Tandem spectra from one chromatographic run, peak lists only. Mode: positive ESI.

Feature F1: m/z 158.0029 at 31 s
mz 78.998 y 210 / mz 97.008 y 589 / mz 106.992 y 881 / mz 111.969 y 20 / mz 125.003 y 999 / mz 158.003 y 28

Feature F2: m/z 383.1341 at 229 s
mz 157.101 y 357 / mz 173.096 y 416 / mz 185.096 y 381 / mz 187.112 y 378 / mz 189.091 y 427 / mz 199.112 y 454 / mz 203.107 y 403 / mz 211.113 y 335 / mz 213.092 y 523 / mz 215.107 y 459
mz 217.085 y 379 / mz 227.107 y 524 / mz 229.122 y 412 / mz 231.102 y 592 / mz 241.085 y 366 / mz 245.117 y 457 / mz 255.101 y 507 / mz 257.117 y 453 / mz 259.096 y 453 / mz 273.113 y 714
mz 277.109 y 341 / mz 291.124 y 431 / mz 301.108 y 680 / mz 301.144 y 384 / mz 319.119 y 999 / mz 329.103 y 353 / mz 329.135 y 355 / mz 337.131 y 553 / mz 347.114 y 768 / mz 348.111 y 561
mz 348.149 y 507 / mz 365.123 y 967 / mz 365.167 y 408 / mz 366.117 y 537 / mz 366.164 y 578 / mz 383.132 y 906

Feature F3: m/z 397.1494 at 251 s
mz 157.101 y 435 / mz 159.081 y 377 / mz 173.096 y 388 / mz 187.112 y 401 / mz 189.091 y 453 / mz 199.111 y 497 / mz 201.092 y 389 / mz 203.106 y 442 / mz 213.092 y 413 / mz 215.107 y 482
mz 227.107 y 555 / mz 229.122 y 414 / mz 231.101 y 450 / mz 241.123 y 439 / mz 243.137 y 428 / mz 245.117 y 519 / mz 255.102 y 392 / mz 259.133 y 416 / mz 269.117 y 492 / mz 271.134 y 500
mz 273.113 y 449 / mz 287.128 y 778 / mz 297.113 y 460 / mz 301.108 y 422 / mz 305.140 y 431 / mz 315.123 y 970 / mz 319.120 y 399 / mz 333.134 y 957 / mz 334.133 y 402 / mz 343.118 y 482
mz 351.146 y 543 / mz 361.130 y 942 / mz 362.128 y 773 / mz 379.139 y 999 / mz 380.135 y 828 / mz 397.154 y 551

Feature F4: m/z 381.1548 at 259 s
mz 109.065 y 301 / mz 145.102 y 280 / mz 157.101 y 354 / mz 159.080 y 325 / mz 171.117 y 345 / mz 173.096 y 301 / mz 185.096 y 320 / mz 187.112 y 319 / mz 199.112 y 270 / mz 211.112 y 384
mz 213.127 y 317 / mz 215.107 y 490 / mz 225.127 y 294 / mz 227.107 y 295 / mz 229.086 y 295 / mz 229.122 y 505 / mz 243.101 y 314 / mz 243.139 y 320 / mz 253.123 y 368 / mz 257.117 y 554
mz 271.097 y 286 / mz 271.133 y 619 / mz 275.129 y 335 / mz 289.108 y 334 / mz 299.128 y 652 / mz 303.125 y 296 / mz 317.139 y 999 / mz 318.136 y 306 / mz 327.124 y 336 / mz 335.151 y 460
mz 345.135 y 727 / mz 346.133 y 380 / mz 363.108 y 420 / mz 363.148 y 936 / mz 364.143 y 551 / mz 381.160 y 918

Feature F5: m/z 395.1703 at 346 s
mz 109.065 y 312 / mz 119.086 y 280 / mz 135.081 y 295 / mz 145.101 y 279 / mz 157.101 y 359 / mz 159.117 y 305 / mz 161.096 y 286 / mz 171.117 y 277 / mz 173.097 y 295 / mz 187.112 y 270
mz 201.127 y 281 / mz 211.112 y 344 / mz 215.106 y 348 / mz 225.128 y 304 / mz 229.123 y 460 / mz 243.138 y 465 / mz 253.123 y 321 / mz 257.117 y 296 / mz 257.154 y 310 / mz 267.139 y 289
mz 271.133 y 489 / mz 285.149 y 567 / mz 289.143 y 366 / mz 295.133 y 292 / mz 299.128 y 372 / mz 303.159 y 347 / mz 313.143 y 748 / mz 317.139 y 492 / mz 331.154 y 910 / mz 341.138 y 356
mz 349.165 y 496 / mz 359.149 y 803 / mz 360.151 y 506 / mz 377.158 y 999 / mz 378.160 y 639 / mz 395.169 y 652

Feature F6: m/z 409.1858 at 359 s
mz 105.070 y 451 / mz 109.065 y 443 / mz 119.086 y 439 / mz 133.101 y 466 / mz 135.081 y 403 / mz 145.101 y 408 / mz 157.101 y 498 / mz 159.081 y 410 / mz 159.117 y 381 / mz 161.096 y 398
mz 171.116 y 442 / mz 173.096 y 470 / mz 203.107 y 400 / mz 215.107 y 409 / mz 225.128 y 429 / mz 229.123 y 483 / mz 239.143 y 510 / mz 253.122 y 399 / mz 257.153 y 409 / mz 267.138 y 430
mz 271.133 y 445 / mz 281.154 y 460 / mz 285.149 y 601 / mz 299.164 y 633 / mz 313.143 y 415 / mz 327.160 y 648 / mz 331.155 y 490 / mz 345.133 y 429 / mz 345.170 y 982 / mz 346.171 y 393
mz 355.153 y 474 / mz 363.184 y 506 / mz 373.165 y 936 / mz 374.166 y 744 / mz 391.178 y 999 / mz 392.179 y 687

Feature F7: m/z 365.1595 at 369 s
mz 86.097 y 228 / mz 143.086 y 303 / mz 145.101 y 240 / mz 157.101 y 274 / mz 159.117 y 243 / mz 161.096 y 229 / mz 171.117 y 329 / mz 173.096 y 247 / mz 185.132 y 234 / mz 187.112 y 214
mz 189.091 y 279 / mz 199.112 y 254 / mz 203.107 y 215 / mz 213.127 y 288 / mz 217.122 y 240 / mz 227.108 y 215 / mz 227.143 y 279 / mz 231.138 y 230 / mz 241.123 y 330 / mz 245.116 y 227
mz 255.138 y 467 / mz 257.154 y 255 / mz 259.133 y 378 / mz 269.118 y 220 / mz 273.148 y 323 / mz 283.133 y 319 / mz 287.128 y 376 / mz 301.144 y 704 / mz 301.180 y 278 / mz 319.154 y 513
mz 329.138 y 441 / mz 329.175 y 319 / mz 347.149 y 725 / mz 347.186 y 305 / mz 348.153 y 230 / mz 365.159 y 999

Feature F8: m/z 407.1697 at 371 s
mz 109.065 y 176 / mz 114.092 y 177 / mz 119.086 y 178 / mz 121.101 y 172 / mz 123.081 y 167 / mz 133.101 y 176 / mz 143.086 y 169 / mz 145.134 y 231 / mz 171.117 y 175 / mz 183.117 y 159
mz 199.112 y 158 / mz 201.092 y 170 / mz 211.112 y 167 / mz 215.106 y 175 / mz 225.128 y 159 / mz 237.128 y 166 / mz 241.123 y 186 / mz 255.138 y 249 / mz 269.153 y 195 / mz 281.153 y 162
mz 283.133 y 207 / mz 297.148 y 269 / mz 301.143 y 169 / mz 315.159 y 190 / mz 325.143 y 255 / mz 325.180 y 196 / mz 329.139 y 225 / mz 343.154 y 400 / mz 343.191 y 207 / mz 361.164 y 297
mz 371.145 y 325 / mz 371.188 y 204 / mz 389.159 y 423 / mz 389.197 y 280 / mz 390.157 y 184 / mz 407.169 y 999

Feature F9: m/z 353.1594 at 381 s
mz 107.086 y 344 / mz 109.065 y 353 / mz 119.086 y 417 / mz 123.081 y 348 / mz 133.101 y 378 / mz 145.101 y 438 / mz 157.101 y 360 / mz 159.117 y 485 / mz 161.096 y 333 / mz 173.096 y 440
mz 173.133 y 369 / mz 187.112 y 539 / mz 191.107 y 345 / mz 201.127 y 500 / mz 205.122 y 387 / mz 215.107 y 532 / mz 229.122 y 616 / mz 233.117 y 351 / mz 243.138 y 644 / mz 247.133 y 482
mz 257.118 y 398 / mz 261.148 y 470 / mz 271.133 y 667 / mz 275.128 y 560 / mz 289.144 y 989 / mz 290.146 y 402 / mz 293.139 y 342 / mz 307.154 y 838 / mz 317.139 y 645 / mz 317.176 y 376
mz 318.141 y 579 / mz 318.177 y 381 / mz 335.149 y 999 / mz 335.185 y 369 / mz 336.151 y 848 / mz 353.157 y 569

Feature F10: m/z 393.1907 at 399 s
mz 93.071 y 279 / mz 95.086 y 270 / mz 107.086 y 272 / mz 119.086 y 290 / mz 133.101 y 277 / mz 135.080 y 276 / mz 147.080 y 281 / mz 157.101 y 352 / mz 171.117 y 294 / mz 173.096 y 282
mz 183.117 y 315 / mz 199.112 y 342 / mz 213.128 y 276 / mz 225.128 y 273 / mz 227.107 y 279 / mz 241.122 y 376 / mz 243.138 y 269 / mz 255.139 y 312 / mz 269.154 y 468 / mz 283.169 y 292
mz 297.149 y 269 / mz 301.143 y 302 / mz 301.180 y 270 / mz 311.165 y 478 / mz 315.159 y 383 / mz 329.137 y 377 / mz 329.175 y 653 / mz 333.170 y 359 / mz 339.159 y 292 / mz 347.152 y 345
mz 347.183 y 354 / mz 357.170 y 601 / mz 375.142 y 428 / mz 375.181 y 958 / mz 376.185 y 397 / mz 393.190 y 999

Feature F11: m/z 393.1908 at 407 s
mz 83.050 y 385 / mz 93.070 y 414 / mz 107.086 y 446 / mz 109.065 y 391 / mz 119.086 y 509 / mz 121.102 y 371 / mz 133.101 y 398 / mz 143.086 y 361 / mz 157.101 y 397 / mz 159.117 y 373
mz 171.117 y 390 / mz 173.096 y 467 / mz 199.112 y 389 / mz 213.127 y 368 / mz 227.107 y 421 / mz 229.122 y 362 / mz 231.138 y 362 / mz 241.123 y 404 / mz 255.138 y 532 / mz 269.118 y 382
mz 269.153 y 440 / mz 283.133 y 427 / mz 283.169 y 425 / mz 287.129 y 394 / mz 297.149 y 431 / mz 301.143 y 361 / mz 311.164 y 575 / mz 315.159 y 547 / mz 329.138 y 405 / mz 329.175 y 999
mz 357.170 y 849 / mz 358.173 y 399 / mz 375.138 y 524 / mz 375.183 y 832 / mz 376.183 y 586 / mz 393.195 y 947

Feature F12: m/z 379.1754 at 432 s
mz 107.086 y 414 / mz 109.065 y 286 / mz 119.086 y 418 / mz 123.081 y 296 / mz 133.101 y 370 / mz 145.101 y 321 / mz 149.096 y 284 / mz 157.101 y 420 / mz 159.117 y 291 / mz 161.096 y 387
mz 171.117 y 386 / mz 173.096 y 344 / mz 185.133 y 322 / mz 187.112 y 327 / mz 213.127 y 311 / mz 227.143 y 329 / mz 255.138 y 381 / mz 269.154 y 435 / mz 273.149 y 359 / mz 287.164 y 298
mz 297.149 y 482 / mz 298.151 y 297 / mz 301.144 y 371 / mz 315.159 y 673 / mz 315.196 y 292 / mz 316.162 y 425 / mz 319.117 y 299 / mz 319.154 y 367 / mz 333.170 y 563 / mz 343.154 y 482
mz 343.192 y 376 / mz 344.157 y 520 / mz 361.165 y 918 / mz 361.202 y 345 / mz 362.165 y 668 / mz 379.173 y 999

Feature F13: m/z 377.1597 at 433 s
mz 79.055 y 201 / mz 81.071 y 418 / mz 105.070 y 227 / mz 107.086 y 300 / mz 109.065 y 334 / mz 119.086 y 287 / mz 133.101 y 243 / mz 135.080 y 265 / mz 137.060 y 513 / mz 145.101 y 223
mz 149.096 y 199 / mz 157.101 y 219 / mz 159.117 y 199 / mz 197.133 y 234 / mz 203.070 y 267 / mz 211.112 y 236 / mz 215.106 y 269 / mz 225.127 y 208 / mz 229.123 y 236 / mz 253.123 y 202
mz 271.133 y 252 / mz 271.167 y 248 / mz 285.149 y 231 / mz 295.170 y 234 / mz 299.129 y 223 / mz 299.164 y 277 / mz 313.144 y 319 / mz 313.180 y 434 / mz 331.154 y 450 / mz 331.192 y 282
mz 341.138 y 291 / mz 341.176 y 337 / mz 345.134 y 283 / mz 359.149 y 627 / mz 359.186 y 576 / mz 377.158 y 999

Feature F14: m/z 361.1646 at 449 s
mz 84.081 y 160 / mz 93.070 y 147 / mz 95.086 y 128 / mz 107.086 y 188 / mz 109.065 y 130 / mz 119.086 y 171 / mz 121.101 y 124 / mz 131.085 y 116 / mz 135.081 y 118 / mz 145.101 y 152
mz 157.101 y 176 / mz 171.117 y 146 / mz 173.096 y 154 / mz 183.117 y 130 / mz 185.097 y 121 / mz 199.112 y 143 / mz 201.090 y 121 / mz 209.133 y 144 / mz 213.128 y 138 / mz 227.143 y 125
mz 237.128 y 150 / mz 241.122 y 168 / mz 251.144 y 126 / mz 255.138 y 205 / mz 269.154 y 223 / mz 283.133 y 202 / mz 297.149 y 304 / mz 297.185 y 194 / mz 301.144 y 151 / mz 315.159 y 316
mz 315.196 y 126 / mz 325.144 y 192 / mz 325.181 y 145 / mz 343.154 y 428 / mz 343.192 y 291 / mz 361.164 y 999

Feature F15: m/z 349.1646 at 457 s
mz 95.086 y 340 / mz 107.086 y 316 / mz 119.086 y 366 / mz 121.101 y 329 / mz 131.086 y 288 / mz 133.101 y 353 / mz 135.080 y 285 / mz 145.101 y 397 / mz 151.075 y 322 / mz 157.101 y 360
mz 159.117 y 470 / mz 161.096 y 288 / mz 171.117 y 379 / mz 173.096 y 348 / mz 185.133 y 350 / mz 197.133 y 355 / mz 201.127 y 307 / mz 211.112 y 286 / mz 215.107 y 360 / mz 225.127 y 350
mz 229.123 y 388 / mz 239.143 y 313 / mz 243.138 y 558 / mz 257.154 y 452 / mz 267.138 y 293 / mz 271.134 y 428 / mz 271.166 y 319 / mz 285.148 y 512 / mz 285.185 y 540 / mz 289.144 y 408
mz 303.159 y 621 / mz 313.143 y 444 / mz 313.180 y 535 / mz 331.154 y 875 / mz 331.191 y 886 / mz 349.164 y 999

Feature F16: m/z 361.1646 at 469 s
mz 81.071 y 153 / mz 95.086 y 173 / mz 107.086 y 175 / mz 119.086 y 187 / mz 121.102 y 164 / mz 123.081 y 153 / mz 131.086 y 144 / mz 133.101 y 171 / mz 145.102 y 180 / mz 157.101 y 231
mz 159.117 y 150 / mz 169.101 y 146 / mz 171.117 y 187 / mz 173.096 y 151 / mz 185.133 y 153 / mz 187.111 y 146 / mz 195.117 y 146 / mz 209.133 y 200 / mz 227.143 y 160 / mz 237.128 y 148
mz 241.123 y 202 / mz 241.159 y 175 / mz 255.139 y 236 / mz 269.153 y 217 / mz 283.133 y 224 / mz 297.149 y 257 / mz 297.185 y 266 / mz 301.144 y 204 / mz 315.159 y 312 / mz 315.195 y 232
mz 325.143 y 242 / mz 325.180 y 200 / mz 343.154 y 408 / mz 343.190 y 402 / mz 343.232 y 253 / mz 361.163 y 999

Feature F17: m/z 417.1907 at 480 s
mz 79.055 y 134 / mz 81.070 y 149 / mz 93.071 y 176 / mz 95.050 y 147 / mz 95.086 y 204 / mz 105.070 y 143 / mz 107.086 y 163 / mz 109.065 y 173 / mz 109.101 y 165 / mz 119.086 y 214
mz 121.101 y 167 / mz 123.081 y 148 / mz 131.086 y 143 / mz 133.101 y 181 / mz 135.081 y 131 / mz 145.101 y 158 / mz 147.117 y 130 / mz 149.096 y 137 / mz 151.075 y 129 / mz 159.117 y 175
mz 161.096 y 148 / mz 171.117 y 188 / mz 173.096 y 171 / mz 173.133 y 128 / mz 175.076 y 127 / mz 175.111 y 175 / mz 209.133 y 148 / mz 269.154 y 133 / mz 285.149 y 168 / mz 313.180 y 158
mz 353.211 y 126 / mz 381.169 y 138 / mz 381.213 y 166 / mz 399.177 y 347 / mz 399.219 y 170 / mz 417.189 y 999

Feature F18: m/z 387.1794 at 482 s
mz 83.050 y 56 / mz 93.070 y 77 / mz 95.086 y 71 / mz 100.100 y 121 / mz 101.108 y 65 / mz 107.086 y 84 / mz 109.065 y 56 / mz 119.086 y 99 / mz 121.101 y 57 / mz 131.085 y 66
mz 135.080 y 70 / mz 145.101 y 78 / mz 147.080 y 59 / mz 149.096 y 57 / mz 157.101 y 84 / mz 159.081 y 56 / mz 159.117 y 58 / mz 161.096 y 74 / mz 169.101 y 54 / mz 171.116 y 79
mz 173.096 y 92 / mz 177.091 y 56 / mz 187.112 y 56 / mz 199.111 y 84 / mz 209.133 y 58 / mz 213.127 y 62 / mz 225.127 y 60 / mz 227.107 y 61 / mz 281.154 y 62 / mz 323.163 y 73
mz 323.200 y 59 / mz 327.159 y 97 / mz 341.174 y 114 / mz 369.168 y 165 / mz 369.209 y 120 / mz 387.178 y 999

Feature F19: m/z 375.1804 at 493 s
mz 93.070 y 136 / mz 95.086 y 122 / mz 105.070 y 178 / mz 107.086 y 161 / mz 109.065 y 145 / mz 119.086 y 176 / mz 123.081 y 125 / mz 131.086 y 113 / mz 133.102 y 145 / mz 135.081 y 120
mz 145.101 y 151 / mz 147.081 y 149 / mz 147.117 y 118 / mz 149.096 y 153 / mz 157.102 y 146 / mz 159.080 y 119 / mz 159.117 y 132 / mz 161.096 y 147 / mz 171.117 y 147 / mz 183.117 y 120
mz 185.133 y 122 / mz 213.127 y 119 / mz 223.147 y 114 / mz 227.143 y 119 / mz 269.154 y 187 / mz 283.170 y 157 / mz 297.149 y 180 / mz 311.164 y 204 / mz 311.201 y 167 / mz 315.160 y 142
mz 329.176 y 162 / mz 339.158 y 148 / mz 339.197 y 135 / mz 357.170 y 302 / mz 357.207 y 228 / mz 375.179 y 999

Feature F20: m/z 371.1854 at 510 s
mz 81.071 y 100 / mz 83.050 y 85 / mz 86.061 y 115 / mz 93.070 y 93 / mz 95.050 y 145 / mz 95.086 y 109 / mz 105.070 y 83 / mz 107.086 y 168 / mz 109.065 y 117 / mz 109.102 y 100
mz 119.086 y 94 / mz 121.102 y 105 / mz 123.081 y 98 / mz 133.101 y 112 / mz 135.081 y 134 / mz 145.101 y 115 / mz 149.096 y 80 / mz 157.101 y 139 / mz 161.097 y 92 / mz 169.101 y 112
mz 171.117 y 81 / mz 173.097 y 84 / mz 175.076 y 83 / mz 183.117 y 103 / mz 187.112 y 113 / mz 199.112 y 87 / mz 211.149 y 99 / mz 215.107 y 91 / mz 251.143 y 88 / mz 307.170 y 105
mz 311.164 y 83 / mz 325.181 y 147 / mz 336.188 y 110 / mz 353.174 y 260 / mz 353.212 y 110 / mz 371.184 y 999

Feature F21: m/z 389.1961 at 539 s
mz 81.071 y 193 / mz 93.071 y 223 / mz 95.050 y 218 / mz 95.086 y 162 / mz 105.070 y 188 / mz 107.086 y 239 / mz 119.086 y 221 / mz 121.065 y 151 / mz 121.102 y 158 / mz 123.081 y 170
mz 133.101 y 202 / mz 135.081 y 222 / mz 143.085 y 140 / mz 145.101 y 144 / mz 147.081 y 142 / mz 147.117 y 134 / mz 149.096 y 164 / mz 161.096 y 134 / mz 173.096 y 213 / mz 173.133 y 162
mz 187.111 y 161 / mz 197.133 y 161 / mz 255.138 y 191 / mz 283.169 y 156 / mz 297.185 y 139 / mz 311.164 y 141 / mz 325.180 y 209 / mz 325.217 y 137 / mz 329.174 y 144 / mz 343.190 y 254
mz 353.173 y 228 / mz 353.211 y 160 / mz 371.184 y 350 / mz 371.220 y 217 / mz 372.190 y 147 / mz 389.194 y 999

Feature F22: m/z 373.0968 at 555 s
mz 81.070 y 331 / mz 86.097 y 509 / mz 93.070 y 465 / mz 95.086 y 441 / mz 107.086 y 491 / mz 109.065 y 325 / mz 119.086 y 646 / mz 121.065 y 357 / mz 121.101 y 451 / mz 123.081 y 978
mz 131.086 y 377 / mz 133.101 y 542 / mz 135.080 y 425 / mz 137.096 y 395 / mz 138.104 y 346 / mz 143.086 y 300 / mz 145.101 y 438 / mz 147.080 y 355 / mz 157.101 y 447 / mz 159.081 y 309
mz 159.117 y 395 / mz 161.096 y 560 / mz 171.117 y 380 / mz 173.096 y 306 / mz 187.112 y 339 / mz 197.133 y 306 / mz 199.112 y 301 / mz 213.128 y 331 / mz 239.144 y 373 / mz 295.170 y 328
mz 301.144 y 295 / mz 309.185 y 446 / mz 313.181 y 297 / mz 327.196 y 493 / mz 337.181 y 356 / mz 355.190 y 999

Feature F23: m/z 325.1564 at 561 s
mz 81.070 y 456 / mz 85.029 y 332 / mz 93.070 y 453 / mz 95.086 y 608 / mz 105.070 y 357 / mz 107.086 y 532 / mz 109.065 y 367 / mz 109.102 y 394 / mz 119.086 y 549 / mz 121.102 y 521
mz 133.101 y 364 / mz 135.081 y 329 / mz 145.101 y 752 / mz 147.117 y 394 / mz 149.096 y 374 / mz 157.102 y 513 / mz 159.117 y 579 / mz 161.096 y 365 / mz 163.112 y 360 / mz 171.117 y 591
mz 173.096 y 999 / mz 177.091 y 328 / mz 185.133 y 379 / mz 187.112 y 361 / mz 187.149 y 381 / mz 189.128 y 389 / mz 195.117 y 421 / mz 229.159 y 396 / mz 243.138 y 328 / mz 265.159 y 356
mz 267.114 y 398 / mz 271.170 y 555 / mz 289.143 y 342 / mz 290.183 y 376 / mz 307.135 y 369 / mz 308.194 y 357

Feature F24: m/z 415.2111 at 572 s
mz 81.070 y 235 / mz 83.050 y 191 / mz 93.070 y 265 / mz 95.050 y 248 / mz 95.086 y 256 / mz 105.070 y 216 / mz 107.086 y 355 / mz 109.065 y 269 / mz 109.101 y 300 / mz 119.086 y 389
mz 121.102 y 223 / mz 123.081 y 311 / mz 131.085 y 204 / mz 133.101 y 320 / mz 135.081 y 277 / mz 137.096 y 189 / mz 145.101 y 305 / mz 147.080 y 177 / mz 149.096 y 289 / mz 157.102 y 227
mz 159.117 y 303 / mz 161.096 y 183 / mz 171.117 y 311 / mz 173.096 y 207 / mz 175.113 y 171 / mz 183.117 y 172 / mz 185.133 y 194 / mz 187.112 y 207 / mz 197.133 y 178 / mz 255.138 y 174
mz 295.170 y 213 / mz 379.188 y 196 / mz 379.228 y 182 / mz 397.194 y 272 / mz 397.246 y 257 / mz 415.207 y 999

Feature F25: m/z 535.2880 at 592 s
mz 81.070 y 192 / mz 93.070 y 156 / mz 95.049 y 317 / mz 95.086 y 320 / mz 97.066 y 153 / mz 105.070 y 214 / mz 107.086 y 264 / mz 109.065 y 196 / mz 109.101 y 208 / mz 111.045 y 138
mz 112.076 y 131 / mz 119.086 y 276 / mz 121.065 y 124 / mz 121.101 y 216 / mz 123.081 y 173 / mz 125.060 y 147 / mz 129.071 y 126 / mz 131.085 y 154 / mz 133.101 y 269 / mz 135.081 y 151
mz 135.117 y 145 / mz 143.086 y 152 / mz 145.101 y 247 / mz 147.081 y 181 / mz 147.117 y 207 / mz 149.097 y 155 / mz 157.102 y 163 / mz 159.117 y 211 / mz 161.096 y 172 / mz 165.091 y 165
mz 167.108 y 122 / mz 171.117 y 154 / mz 187.112 y 140 / mz 189.127 y 132 / mz 197.132 y 124 / mz 535.283 y 999

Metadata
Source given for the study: environmental samples
Instrument: Q Exactive
Preparation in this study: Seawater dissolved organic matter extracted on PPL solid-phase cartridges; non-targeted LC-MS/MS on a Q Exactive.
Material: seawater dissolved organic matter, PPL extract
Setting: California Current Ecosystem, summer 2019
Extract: PPL solid-phase extraction
Title: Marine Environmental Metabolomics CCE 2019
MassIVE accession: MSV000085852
